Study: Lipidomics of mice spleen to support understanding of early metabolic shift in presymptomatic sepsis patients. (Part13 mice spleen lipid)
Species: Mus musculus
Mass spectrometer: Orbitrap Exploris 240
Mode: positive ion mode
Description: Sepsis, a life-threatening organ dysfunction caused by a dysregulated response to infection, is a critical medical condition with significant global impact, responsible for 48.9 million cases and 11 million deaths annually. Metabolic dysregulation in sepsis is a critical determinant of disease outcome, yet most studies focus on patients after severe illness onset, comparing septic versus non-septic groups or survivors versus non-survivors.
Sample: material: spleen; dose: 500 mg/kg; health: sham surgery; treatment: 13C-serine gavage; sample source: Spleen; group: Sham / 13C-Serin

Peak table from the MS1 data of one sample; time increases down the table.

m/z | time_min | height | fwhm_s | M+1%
480.309 | 1.49 | 9.2e5 | 4 | 32
250.086 | 1.49 | 5.1e5 | 3 | -
435.300 | 1.49 | 3.1e5 | 3 | -
614.484 | 1.49 | 2.5e5 | 6 | -
452.374 | 1.50 | 1.5e6 | 5 | 29
363.311 | 1.51 | 2.3e6 | 3 | 20
380.337 | 1.51 | 1.6e6 | 3 | 21
368.352 | 1.51 | 8.0e5 | 3 | 29
436.400 | 1.51 | 6.7e5 | 3 | 29
431.068 | 1.51 | 4.8e5 | 4 | 39
387.205 | 1.51 | 4.4e5 | 3 | 19
408.368 | 1.51 | 3.5e5 | 4 | 24
523.097 | 1.52 | 1.9e6 | 3 | 48
540.124 | 1.52 | 1.5e6 | 3 | 47
505.086 | 1.52 | 7.0e5 | 4 | 34
548.371 | 1.52 | 5.8e5 | 5 | 35
415.212 | 1.52 | 5.7e5 | 3 | 18
488.301 | 1.52 | 5.1e5 | 3 | 40
352.321 | 1.52 | 4.5e5 | 5 | 25
464.358 | 1.52 | 4.1e5 | 3 | -
686.574 | 1.52 | 4.0e5 | 3 | 39
324.290 | 1.52 | 3.7e5 | 3 | -
480.344 | 1.52 | 3.6e5 | 4 | -
460.270 | 1.52 | 2.7e5 | 3 | -
568.155 | 1.53 | 6.5e5 | 4 | 51
319.264 | 1.53 | 5.3e5 | 4 | 23
344.352 | 1.53 | 3.0e5 | 4 | 26
360.362 | 1.53 | 2.8e5 | 31 | -
343.263 | 1.54 | 2.4e5 | 5 | 22
319.284 | 1.55 | 1.9e6 | 3 | 20
412.379 | 1.55 | 9.6e5 | 4 | 25
336.311 | 1.55 | 5.1e5 | 4 | 20
392.374 | 1.55 | 4.0e5 | 4 | 34
364.342 | 1.55 | 3.8e5 | 3 | -
311.164 | 1.55 | 3.3e5 | 5 | 22
373.081 | 1.56 | 6.4e5 | 3 | 35
357.066 | 1.56 | 5.8e5 | 4 | -
414.358 | 1.56 | 4.6e5 | 5 | 27
558.134 | 1.56 | 2.6e5 | 5 | 51
710.395 | 1.57 | 3.0e6 | 3 | 42
682.363 | 1.57 | 1.7e6 | 3 | 39
637.305 | 1.57 | 1.7e6 | 3 | 30
696.380 | 1.57 | 5.3e5 | 3 | 40
595.137 | 1.57 | 3.2e5 | 8 | -
680.348 | 1.57 | 2.5e5 | 3 | 41
482.361 | 1.58 | 3.9e5 | 5 | 26
275.258 | 1.60 | 2.4e5 | 3 | -
510.356 | 1.61 | 4.0e5 | 5 | 27
438.298 | 1.62 | 1.3e6 | 4 | 23
508.376 | 1.66 | 5.9e5 | 5 | 30
532.421 | 1.67 | 4.1e5 | 4 | 27
441.321 | 1.67 | 3.3e5 | 4 | 27
504.390 | 1.67 | 2.7e5 | 4 | 36
381.300 | 1.67 | 2.6e5 | 4 | 18
219.174 | 1.68 | 3.2e5 | 10 | -
464.314 | 1.70 | 4.5e5 | 5 | 26
523.097 | 1.72 | 8.1e5 | 6 | 40
505.087 | 1.72 | 7.9e5 | 5 | 42
540.124 | 1.72 | 6.2e5 | 4 | 48
568.156 | 1.72 | 3.2e5 | 5 | -
429.089 | 1.72 | 3.0e5 | 9 | 44
488.410 | 1.72 | 3.0e5 | 4 | 41
345.279 | 1.73 | 1.0e6 | 5 | 23
650.439 | 1.73 | 3.4e5 | 12 | 35
385.271 | 1.73 | 3.0e5 | 5 | 25
630.173 | 1.73 | 2.7e5 | 5 | 57
462.313 | 1.75 | 5.6e5 | 4 | 31
464.410 | 1.80 | 3.4e5 | 4 | 29
369.200 | 1.82 | 1.1e6 | 4 | 25
354.337 | 1.82 | 4.2e5 | 6 | 20
312.363 | 1.82 | 3.7e5 | 5 | 23
716.552 | 1.82 | 3.0e5 | 5 | 51
556.155 | 1.82 | 2.6e5 | 5 | 54
382.368 | 1.83 | 3.4e6 | 4 | 25
521.118 | 1.83 | 7.4e5 | 4 | 43
373.081 | 1.83 | 2.7e5 | 5 | 32
584.187 | 1.83 | 2.4e5 | 5 | 50
300.290 | 1.84 | 6.4e5 | 4 | 19
672.526 | 1.86 | 4.7e5 | 4 | 31
523.097 | 1.87 | 2.1e6 | 4 | 45
540.124 | 1.87 | 5.8e5 | 4 | 46
568.155 | 1.87 | 5.4e5 | 4 | 42
540.160 | 1.88 | 5.0e5 | 4 | 48
886.610 | 1.88 | 3.5e5 | 4 | 49
408.293 | 1.91 | 2.0e6 | 4 | 26
470.215 | 1.91 | 1.2e6 | 4 | 28
628.499 | 1.91 | 5.1e5 | 4 | 38
842.583 | 1.92 | 5.0e5 | 4 | 47
369.384 | 1.92 | 4.3e5 | 4 | 27
387.311 | 1.93 | 6.9e5 | 4 | 22
427.303 | 1.93 | 6.8e5 | 4 | 24
546.353 | 1.93 | 2.5e5 | 5 | 31
450.379 | 1.93 | 2.4e5 | 4 | 30
454.389 | 1.95 | 2.4e6 | 4 | 30
314.342 | 1.95 | 1.1e6 | 3 | -
584.473 | 1.95 | 7.3e5 | 3 | 33
369.200 | 1.96 | 1.1e6 | 3 | -
798.557 | 1.96 | 6.4e5 | 4 | -
354.337 | 1.96 | 5.6e5 | 3 | -
326.305 | 1.96 | 3.6e5 | 3 | -
250.038 | 1.99 | 9.7e5 | 5 | -
225.061 | 2.00 | 3.2e6 | 4 | -
503.107 | 2.00 | 3.0e6 | 4 | -
285.009 | 2.00 | 2.9e6 | 3 | -
227.022 | 2.00 | 2.7e6 | 5 | -
587.203 | 2.00 | 2.0e6 | 5 | -
580.192 | 2.00 | 2.0e6 | 3 | -
227.453 | 2.00 | 1.4e6 | 4 | -
341.055 | 2.00 | 1.2e6 | 5 | -
373.078 | 2.00 | 9.8e5 | 3 | -
268.978 | 2.02 | 2.0e6 | 4 | -
227.450 | 2.02 | 1.7e6 | 6 | -
267.000 | 2.02 | 1.6e6 | 5 | -
226.042 | 2.02 | 1.5e6 | 6 | -
583.179 | 2.02 | 1.3e6 | 6 | -
207.033 | 2.02 | 1.0e6 | 5 | -
581.188 | 2.03 | 3.2e6 | 3 | -
248.059 | 2.03 | 2.6e6 | 5 | -
504.107 | 2.04 | 1.7e6 | 3 | -
523.324 | 2.05 | 1.3e6 | 2 | -
496.421 | 2.05 | 9.4e5 | 3 | -
518.368 | 2.06 | 1.9e6 | 3 | -
714.536 | 2.07 | 5.1e5 | 3 | -
270.315 | 2.08 | 5.8e5 | 3 | -
667.479 | 2.08 | 4.1e5 | 3 | -
540.123 | 2.09 | 7.0e5 | 4 | 50
615.143 | 2.09 | 6.9e5 | 6 | -
597.116 | 2.09 | 6.8e5 | 5 | -
480.157 | 2.09 | 3.2e5 | 9 | -
523.097 | 2.10 | 9.3e5 | 5 | -
452.394 | 2.10 | 8.4e5 | 4 | -
422.399 | 2.10 | 3.2e5 | 3 | -
525.096 | 2.10 | 2.9e5 | 3 | -
670.510 | 2.11 | 4.5e5 | 4 | 36
645.466 | 2.11 | 3.7e5 | 3 | 86
742.637 | 2.13 | 1.6e6 | 2 | 48
741.640 | 2.13 | 3.7e5 | 3 | -
892.440 | 2.13 | 3.2e5 | 2 | 84
690.141 | 2.15 | 3.5e5 | 3 | -
623.453 | 2.15 | 3.4e5 | 4 | -
691.142 | 2.15 | 2.5e5 | 3 | 53
632.152 | 2.15 | 2.4e5 | 7 | -
690.533 | 2.16 | 2.7e6 | 7 | -
483.226 | 2.16 | 7.7e5 | 7 | -
704.585 | 2.16 | 6.9e5 | 6 | 47
499.189 | 2.16 | 5.2e5 | 7 | 27
401.247 | 2.16 | 3.7e5 | 7 | -
425.222 | 2.16 | 3.4e5 | 7 | -
651.536 | 2.16 | 3.3e5 | 5 | -
736.454 | 2.16 | 2.9e5 | 6 | -
678.470 | 2.16 | 2.8e5 | 5 | 49
515.161 | 2.16 | 2.4e5 | 5 | -
685.578 | 2.17 | 3.2e6 | 6 | -
707.503 | 2.17 | 3.1e6 | 6 | 49
797.476 | 2.17 | 8.2e5 | 5 | 47
706.507 | 2.17 | 6.7e5 | 6 | -
369.240 | 2.17 | 4.7e5 | 4 | 22
626.484 | 2.17 | 4.7e5 | 4 | 41
712.589 | 2.17 | 3.4e5 | 6 | -
408.368 | 2.17 | 3.4e5 | 5 | 35
391.342 | 2.17 | 3.0e5 | 5 | -
706.991 | 2.17 | 3.0e5 | 3 | -
875.472 | 2.17 | 2.6e5 | 5 | 47
713.512 | 2.18 | 2.8e6 | 4 | 43
313.274 | 2.18 | 2.3e6 | 5 | 24
735.485 | 2.18 | 1.7e6 | 4 | 33
683.544 | 2.18 | 1.6e6 | 4 | 26
331.284 | 2.18 | 1.6e6 | 5 | 24
714.473 | 2.18 | 1.6e6 | 5 | 46
685.520 | 2.18 | 1.6e6 | 4 | 32
762.504 | 2.18 | 1.2e6 | 3 | 40
447.099 | 2.18 | 1.2e6 | 5 | 32
1037.772 | 2.18 | 1.0e6 | 3 | 61
680.535 | 2.18 | 8.3e5 | 3 | 78
712.515 | 2.18 | 7.2e5 | 4 | -
729.536 | 2.18 | 6.4e5 | 4 | 53
685.030 | 2.18 | 6.1e5 | 3 | -
399.259 | 2.18 | 6.1e5 | 6 | 32
798.425 | 2.18 | 5.8e5 | 5 | 50
769.471 | 2.18 | 5.3e5 | 4 | 43
729.487 | 2.18 | 4.2e5 | 4 | 49
709.540 | 2.18 | 3.3e5 | 6 | 39
669.547 | 2.18 | 3.2e5 | 5 | 48
813.500 | 2.18 | 2.8e5 | 4 | 58
432.227 | 2.18 | 2.7e5 | 4 | 28
601.440 | 2.18 | 2.6e5 | 4 | -
748.490 | 2.18 | 2.4e5 | 3 | 111
373.081 | 2.19 | 2.6e5 | 8 | -
693.536 | 2.20 | 1.1e6 | 7 | 22
597.116 | 2.21 | 7.8e5 | 4 | 47
614.143 | 2.22 | 1.4e6 | 4 | -
582.458 | 2.22 | 8.3e5 | 4 | 28
616.142 | 2.22 | 5.4e5 | 4 | -
221.175 | 2.22 | 3.6e5 | 4 | -
227.212 | 2.22 | 3.5e5 | 4 | -
713.611 | 2.22 | 2.8e5 | 3 | -
228.196 | 2.23 | 3.2e6 | 4 | 13
408.308 | 2.23 | 2.2e6 | 4 | 23
714.605 | 2.23 | 1.3e6 | 4 | 47
742.637 | 2.23 | 1.3e6 | 5 | 44
